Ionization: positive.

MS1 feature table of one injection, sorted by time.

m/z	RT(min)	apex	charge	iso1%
203.053	0.87	4.4e1	-	-
220.034	0.87	1.3e1	-	-
484.697	0.89	2.2e1	-	-
129.054	0.92	4.2e1	-	-
111.043	0.92	3.1e1	-	-
157.048	0.92	3.1e1	-	-
462.185	0.93	4.1e1	-	-
120.068	0.93	2.2e1	-	-
129.019	0.93	1.2e1	-	-
161.093	0.94	6.0e1	-	-
109.028	0.94	5.1e1	-	-
134.044	0.94	4.9e1	-	-
1749.550	0.94	4.3e1	-	-
115.040	0.94	3.7e1	-	-
324.061	0.94	3.4e1	-	-
541.136	0.95	6.8e1	-	-
558.083	0.95	6.4e1	-	-
136.061	0.95	4.8e1	-	-
360.146	0.95	4.8e1	-	-
503.207	0.95	4.5e1	-	-
414.043	0.95	4.4e1	-	-
883.246	0.95	4.4e1	-	-
189.037	0.95	3.8e1	-	-
219.098	0.95	3.4e1	-	-
351.070	0.95	1.9e1	-	-
725.198	0.96	5.5e1	-	-
146.094	0.96	4.2e1	-	-
775.146	0.96	3.0e1	-	-
133.060	0.96	2.5e1	-	-
836.116	0.96	6.1e1	-	-
776.108	0.96	3.6e1	-	-
744.098	0.96	2.5e1	-	-
495.022	0.97	5.1e1	-	-
219.021	0.97	1.8e1	-	-
102.058	0.98	1.5e1	-	-
210.942	0.99	1.9e1	-	-
643.173	1.00	2.2e1	-	-
629.939	1.00	2.1e1	-	-
973.059	1.01	1.3e1	-	-
105.108	1.01	1.2e1	-	-
